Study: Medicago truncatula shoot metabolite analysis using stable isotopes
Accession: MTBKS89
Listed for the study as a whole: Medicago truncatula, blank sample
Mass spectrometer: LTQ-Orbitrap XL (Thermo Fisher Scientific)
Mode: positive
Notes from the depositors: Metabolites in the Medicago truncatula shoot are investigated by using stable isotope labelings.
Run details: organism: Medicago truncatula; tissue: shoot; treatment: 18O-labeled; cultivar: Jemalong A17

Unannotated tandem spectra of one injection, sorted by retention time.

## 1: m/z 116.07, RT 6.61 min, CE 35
"mass/charge","abundance"
"69.99","100"

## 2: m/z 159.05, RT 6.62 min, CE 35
"mass/charge","abundance"
"60.94","14"
"115.94","100"
"130.98","2"

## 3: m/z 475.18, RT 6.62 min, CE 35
"mass/charge","abundance"
"133.13","12"
"190.92","3"
"278.19","3"
"294.07","7"
"295.08","91"
"312.62","100"
"313.36","4"
"325.00","11"
"333.15","29"
"342.31","4"
"343.06","8"
"362.61","14"
"363.71","6"
"457.27","10"

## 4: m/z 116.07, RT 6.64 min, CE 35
"mass/charge","abundance"
"69.96","100"
"87.94","1"

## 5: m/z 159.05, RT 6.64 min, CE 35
"mass/charge","abundance"
"60.96","13"
"115.96","100"
"131.02","2"

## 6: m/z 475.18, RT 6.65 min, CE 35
"mass/charge","abundance"
"133.19","11"
"150.25","8"
"243.04","6"
"251.98","16"
"294.21","7"
"295.12","41"
"312.59","43"
"325.09","10"
"333.26","100"
"362.18","14"
"363.32","12"
"402.25","6"
"429.03","6"
"457.23","11"

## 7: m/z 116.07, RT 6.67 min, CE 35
"mass/charge","abundance"
"69.95","100"
"87.93","2"
"98.07","2"

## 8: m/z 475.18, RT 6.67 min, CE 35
"mass/charge","abundance"
"133.14","5"
"161.03","4"
"252.15","11"
"294.37","3"
"295.07","20"
"304.17","13"
"311.15","3"
"312.29","5"
"312.94","14"
"324.99","2"
"333.24","100"
"353.90","2"
"363.34","3"
"457.11","5"

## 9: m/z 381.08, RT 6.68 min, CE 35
"mass/charge","abundance"
"177.15","3"
"201.01","100"
"219.10","85"
"254.29","3"
"272.22","3"
"283.08","3"
"320.44","4"
"321.26","4"
"323.31","7"
"335.10","3"
"353.19","3"
"361.06","3"
"363.16","11"
"364.07","3"

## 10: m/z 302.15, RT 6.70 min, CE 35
"mass/charge","abundance"
"105.09","2"
"123.00","28"
"284.19","18"
"284.97","100"

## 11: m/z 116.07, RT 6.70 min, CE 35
"mass/charge","abundance"
"69.98","100"
"73.96","2"
"88.03","6"
"98.01","4"
"99.05","2"

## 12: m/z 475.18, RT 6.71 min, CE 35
"mass/charge","abundance"
"133.03","8"
"190.83","5"
"252.18","9"
"269.19","4"
"294.85","13"
"301.13","4"
"304.32","18"
"309.27","3"
"312.74","12"
"317.15","3"
"333.21","100"
"377.03","5"
"457.40","4"
"458.12","3"

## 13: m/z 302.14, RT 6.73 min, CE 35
"mass/charge","abundance"
"105.01","2"
"122.98","27"
"220.79","2"
"284.16","16"
"284.90","100"

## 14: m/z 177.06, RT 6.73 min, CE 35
"mass/charge","abundance"
"60.93","26"
"134.02","100"
"159.04","3"
"160.08","4"
"168.14","3"

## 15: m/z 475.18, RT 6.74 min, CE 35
"mass/charge","abundance"
"191.11","28"
"269.13","27"
"294.34","38"
"295.17","100"
"312.67","58"
"313.32","38"
"319.19","59"
"333.14","93"
"339.19","32"
"353.18","40"
"377.09","32"
"415.21","28"
"439.08","39"
"456.54","31"

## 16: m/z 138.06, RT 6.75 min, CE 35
"mass/charge","abundance"
"68.96","3"
"81.04","16"
"90.00","5"
"92.08","3"
"92.87","6"
"94.05","12"
"95.06","8"
"96.08","10"
"101.05","33"
"119.03","46"
"119.98","12"
"121.08","15"
"127.18","6"
"138.06","100"

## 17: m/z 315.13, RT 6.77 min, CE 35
"mass/charge","abundance"
"99.03","2"
"116.93","10"
"135.01","6"
"153.06","100"
"200.25","2"
"217.04","4"
"255.19","2"
"268.68","3"
"270.24","2"
"271.21","2"
"287.07","2"
"296.51","3"
"297.19","10"
"298.14","4"

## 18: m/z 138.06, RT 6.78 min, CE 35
"mass/charge","abundance"
"67.00","2"
"83.01","2"
"90.93","3"
"92.01","7"
"94.05","9"
"96.09","7"
"97.07","3"
"100.95","6"
"111.05","5"
"118.23","6"
"119.05","34"
"120.00","3"
"121.19","6"
"138.06","100"

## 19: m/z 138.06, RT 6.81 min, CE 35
"mass/charge","abundance"
"74.92","1"
"76.63","1"
"82.99","2"
"92.12","9"
"94.12","15"
"95.91","1"
"96.87","2"
"101.06","7"
"110.04","1"
"111.05","1"
"119.16","9"
"120.04","6"
"122.01","4"
"138.12","100"

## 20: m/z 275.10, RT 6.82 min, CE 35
"mass/charge","abundance"
"94.04","7"
"138.09","100"
"152.06","37"
"187.18","3"
"231.17","11"

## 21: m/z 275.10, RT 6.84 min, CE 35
"mass/charge","abundance"
"94.10","7"
"138.03","100"
"152.10","36"
"187.16","3"
"231.16","10"

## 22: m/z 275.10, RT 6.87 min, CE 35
"mass/charge","abundance"
"94.06","6"
"138.06","100"
"152.06","35"
"187.15","3"
"231.14","10"

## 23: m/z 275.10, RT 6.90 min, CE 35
"mass/charge","abundance"
"94.01","7"
"138.03","100"
"152.09","37"
"187.18","3"
"231.20","10"
"257.18","1"

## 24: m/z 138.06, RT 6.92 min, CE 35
"mass/charge","abundance"
"67.16","2"
"87.09","2"
"92.08","12"
"94.04","8"
"95.34","7"
"100.94","10"
"109.21","1"
"114.65","4"
"116.06","4"
"119.03","17"
"119.99","8"
"122.34","2"
"138.04","100"

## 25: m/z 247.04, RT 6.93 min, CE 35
"mass/charge","abundance"
"167.09","3"
"169.12","1"
"203.18","1"
"229.06","100"

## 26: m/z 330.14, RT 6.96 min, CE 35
"mass/charge","abundance"
"163.03","4"
"198.12","4"
"217.11","2"
"241.09","3"
"258.93","26"
"276.41","2"
"277.07","5"
"294.94","100"
"312.19","5"
"312.97","12"

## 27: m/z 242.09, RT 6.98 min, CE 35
"mass/charge","abundance"
"110.04","2"
"129.23","1"
"152.15","3"
"156.32","1"
"180.13","3"
"189.01","7"
"196.10","2"
"197.55","1"
"198.28","5"
"204.16","2"
"206.90","100"
"224.09","61"
"224.92","33"

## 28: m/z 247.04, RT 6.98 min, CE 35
"mass/charge","abundance"
"167.02","2"
"169.07","1"
"201.09","2"
"229.05","100"

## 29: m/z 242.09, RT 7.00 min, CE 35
"mass/charge","abundance"
"180.12","1"
"189.03","6"
"196.08","2"
"198.22","3"
"204.04","2"
"206.94","100"
"224.05","42"
"224.95","31"

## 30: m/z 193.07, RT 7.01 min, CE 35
"mass/charge","abundance"
"70.06","4"
"86.93","4"
"111.99","3"
"129.00","15"
"146.36","11"
"147.03","100"
"149.66","3"
"161.06","5"
"163.55","3"
"165.10","6"
"170.14","3"
"175.09","12"
"176.03","12"
"184.05","4"

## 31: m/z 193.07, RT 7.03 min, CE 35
"mass/charge","abundance"
"70.03","2"
"87.01","4"
"101.08","2"
"112.15","2"
"128.98","16"
"133.07","1"
"146.92","100"
"149.80","1"
"161.11","2"
"164.88","7"
"170.13","1"
"175.08","9"
"176.12","4"
"184.09","4"

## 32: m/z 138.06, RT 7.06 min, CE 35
"mass/charge","abundance"
"82.05","6"
"92.05","15"
"94.04","17"
"95.29","8"
"101.21","6"
"110.17","8"
"116.77","37"
"117.63","11"
"120.02","27"
"120.97","11"
"121.57","7"
"126.09","15"
"134.83","6"
"138.06","100"

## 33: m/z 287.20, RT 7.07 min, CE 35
"mass/charge","abundance"
"144.24","100"

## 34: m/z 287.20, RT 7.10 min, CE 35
"mass/charge","abundance"
"144.06","100"

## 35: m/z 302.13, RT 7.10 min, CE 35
"mass/charge","abundance"
"122.04","38"
"140.08","100"
"182.14","2"
"212.18","2"
"242.25","1"
"266.30","3"
"284.15","7"

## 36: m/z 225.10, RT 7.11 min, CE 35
"mass/charge","abundance"
"85.04","2"
"96.08","2"
"127.03","4"
"139.14","2"
"141.10","2"
"144.98","18"
"162.96","100"
"170.99","1"
"179.12","1"
"181.18","12"
"189.05","5"
"197.28","2"
"207.11","15"
"208.15","2"

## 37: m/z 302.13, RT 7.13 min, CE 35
"mass/charge","abundance"
"122.04","33"
"124.14","1"
"140.07","100"
"182.10","2"
"212.10","1"
"266.34","3"
"284.20","8"

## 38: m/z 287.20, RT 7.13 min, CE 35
"mass/charge","abundance"
"144.12","100"

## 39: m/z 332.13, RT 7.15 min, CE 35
"mass/charge","abundance"
"108.08","3"
"136.02","2"
"152.07","7"
"170.10","9"
"314.16","100"

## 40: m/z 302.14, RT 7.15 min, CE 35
"mass/charge","abundance"
"122.12","36"
"124.12","1"
"140.10","100"
"182.18","1"
"212.15","1"
"266.18","4"
"267.13","1"
"284.23","6"
"285.06","1"

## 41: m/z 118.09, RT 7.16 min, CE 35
"mass/charge","abundance"
"71.96","100"

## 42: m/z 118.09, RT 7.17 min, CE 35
"mass/charge","abundance"
"71.98","100"

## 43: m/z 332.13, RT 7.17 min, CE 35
"mass/charge","abundance"
"108.03","3"
"136.07","2"
"152.06","8"
"170.12","8"
"314.24","100"

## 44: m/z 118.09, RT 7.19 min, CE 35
"mass/charge","abundance"
"71.99","100"
"73.02","3"

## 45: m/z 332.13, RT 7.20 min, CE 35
"mass/charge","abundance"
"108.10","3"
"136.10","2"
"152.06","8"
"170.10","9"
"314.19","100"

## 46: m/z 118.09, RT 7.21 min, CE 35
"mass/charge","abundance"
"71.93","100"
"73.07","3"

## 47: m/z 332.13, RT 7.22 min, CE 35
"mass/charge","abundance"
"108.05","3"
"136.10","2"
"152.11","8"
"170.09","7"
"314.18","100"

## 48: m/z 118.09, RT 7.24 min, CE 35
"mass/charge","abundance"
"71.96","100"
"73.09","3"

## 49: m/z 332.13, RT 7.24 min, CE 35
"mass/charge","abundance"
"108.12","3"
"136.10","2"
"152.07","7"
"170.06","8"
"314.21","100"

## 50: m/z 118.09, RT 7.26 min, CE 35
"mass/charge","abundance"
"71.96","100"
"72.94","3"

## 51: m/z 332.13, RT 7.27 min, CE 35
"mass/charge","abundance"
"108.12","3"
"136.00","2"
"152.15","7"
"170.09","8"
"314.24","100"

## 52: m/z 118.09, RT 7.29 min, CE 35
"mass/charge","abundance"
"71.98","100"
"73.01","2"
"99.04","1"

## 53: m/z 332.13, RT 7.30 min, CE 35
"mass/charge","abundance"
"108.03","3"
"136.07","2"
"152.17","7"
"170.10","9"
"203.20","1"
"314.20","100"
"315.20","1"

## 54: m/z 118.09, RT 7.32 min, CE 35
"mass/charge","abundance"
"71.98","100"
"100.00","1"

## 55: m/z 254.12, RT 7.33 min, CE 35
"mass/charge","abundance"
"145.14","1"
"163.05","8"
"180.22","1"
"191.00","2"
"208.14","4"
"210.24","1"
"212.35","1"
"213.19","1"
"219.00","13"
"236.28","29"
"236.99","100"
"245.05","1"

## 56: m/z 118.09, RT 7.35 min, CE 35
"mass/charge","abundance"
"72.00","100"
"100.08","1"

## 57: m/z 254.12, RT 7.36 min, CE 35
"mass/charge","abundance"
"162.93","10"
"191.06","3"
"208.19","5"
"209.24","2"
"210.25","1"
"211.11","2"
"212.16","1"
"213.12","1"
"218.36","3"
"219.16","12"
"236.21","30"
"236.92","100"
"239.17","2"
"254.23","1"

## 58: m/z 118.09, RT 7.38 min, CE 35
"mass/charge","abundance"
"71.99","100"
"100.97","1"

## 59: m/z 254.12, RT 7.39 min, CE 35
"mass/charge","abundance"
"156.13","1"
"163.04","10"
"191.13","3"
"193.84","1"
"208.18","6"
"210.23","1"
"212.22","1"
"213.03","3"
"218.95","14"
"226.21","1"
"235.65","3"
"236.28","27"
"236.90","100"
"239.26","2"

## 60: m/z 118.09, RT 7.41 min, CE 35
"mass/charge","abundance"
"71.99","100"
"99.98","1"
"100.99","2"

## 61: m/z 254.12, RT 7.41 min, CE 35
"mass/charge","abundance"
"163.15","11"
"188.18","3"
"191.05","3"
"208.12","9"
"209.21","2"
"210.11","3"
"212.34","2"
"213.13","4"
"219.00","14"
"225.25","2"
"226.16","2"
"236.26","41"
"236.94","100"
"239.07","2"

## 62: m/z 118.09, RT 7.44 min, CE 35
"mass/charge","abundance"
"72.01","100"
"99.94","1"
"101.00","2"

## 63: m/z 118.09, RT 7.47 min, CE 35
"mass/charge","abundance"
"71.97","100"
"100.00","2"
"101.12","2"

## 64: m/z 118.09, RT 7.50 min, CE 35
"mass/charge","abundance"
"71.97","100"
"100.01","2"
"101.03","3"

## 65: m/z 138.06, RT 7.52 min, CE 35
"mass/charge","abundance"
"92.08","11"
"96.07","16"
"110.01","35"
"114.97","16"
"117.11","93"
"120.12","45"
"120.99","21"
"123.38","15"
"125.31","16"
"126.01","100"
"129.10","13"
"130.26","12"
"135.10","18"
"138.06","51"

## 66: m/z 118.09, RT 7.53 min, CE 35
"mass/charge","abundance"
"72.00","100"
"100.02","2"
"101.04","2"

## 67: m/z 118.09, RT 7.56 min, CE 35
"mass/charge","abundance"
"71.96","100"
"99.99","2"
"101.02","3"

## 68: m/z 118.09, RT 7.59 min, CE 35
"mass/charge","abundance"
"71.96","100"
"99.97","2"
"100.92","3"

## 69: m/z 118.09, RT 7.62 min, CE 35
"mass/charge","abundance"
"72.02","100"
"99.97","2"
"101.06","2"

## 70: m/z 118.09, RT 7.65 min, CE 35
"mass/charge","abundance"
"71.99","100"
"100.01","2"
"101.00","3"

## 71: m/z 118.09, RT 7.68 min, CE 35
"mass/charge","abundance"
"71.98","100"
"100.10","2"
"101.08","3"

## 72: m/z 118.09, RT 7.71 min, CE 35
"mass/charge","abundance"
"72.02","100"
"100.04","1"
"100.93","2"

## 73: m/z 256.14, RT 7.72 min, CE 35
"mass/charge","abundance"
"124.08","26"
"130.16","3"
"144.14","5"
"145.22","7"
"155.14","7"
"214.18","2"
"215.01","5"
"221.13","3"
"227.26","3"
"228.11","3"
"238.41","26"
"239.03","100"
"241.18","3"
"256.22","3"

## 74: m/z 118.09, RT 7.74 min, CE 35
"mass/charge","abundance"
"72.01","100"
"100.04","2"
"100.95","2"

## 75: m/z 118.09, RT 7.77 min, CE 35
"mass/charge","abundance"
"71.98","100"
"99.93","2"
"101.07","2"

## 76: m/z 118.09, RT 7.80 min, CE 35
"mass/charge","abundance"
"71.99","100"
"100.12","1"
"101.01","3"

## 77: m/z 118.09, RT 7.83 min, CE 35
"mass/charge","abundance"
"72.01","100"
"100.00","1"
"100.99","2"

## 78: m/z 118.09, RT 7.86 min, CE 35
"mass/charge","abundance"
"72.11","100"
"99.94","1"
"100.99","1"

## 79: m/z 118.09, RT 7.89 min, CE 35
"mass/charge","abundance"
"72.00","100"
"100.07","1"
"101.08","2"

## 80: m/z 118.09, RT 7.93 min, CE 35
"mass/charge","abundance"
"72.01","100"
"100.02","1"
"100.94","1"

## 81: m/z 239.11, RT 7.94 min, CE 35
"mass/charge","abundance"
"126.99","13"
"133.09","11"
"145.05","29"
"163.01","100"
"193.06","10"
"196.19","12"
"203.06","18"
"209.26","10"
"210.32","29"
"211.29","15"
"221.08","59"
"222.05","13"
"223.09","9"
"224.25","10"

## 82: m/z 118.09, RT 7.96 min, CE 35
"mass/charge","abundance"
"71.99","100"
"101.02","1"

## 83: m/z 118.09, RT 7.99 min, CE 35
"mass/charge","abundance"
"72.01","100"

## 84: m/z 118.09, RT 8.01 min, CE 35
"mass/charge","abundance"
"71.97","100"
"100.98","1"

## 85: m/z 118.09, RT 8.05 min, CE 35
"mass/charge","abundance"
"72.01","100"

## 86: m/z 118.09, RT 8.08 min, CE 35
"mass/charge","abundance"
"71.97","100"

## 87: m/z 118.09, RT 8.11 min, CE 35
"mass/charge","abundance"
"71.98","100"

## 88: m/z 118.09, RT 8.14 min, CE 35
"mass/charge","abundance"
"72.00","100"

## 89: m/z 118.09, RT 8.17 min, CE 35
"mass/charge","abundance"
"71.96","100"

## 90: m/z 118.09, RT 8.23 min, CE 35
"mass/charge","abundance"
"71.97","100"
"73.07","2"
"98.91","3"
"100.07","1"
"100.98","1"

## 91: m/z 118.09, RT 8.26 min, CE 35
"mass/charge","abundance"
"72.09","100"
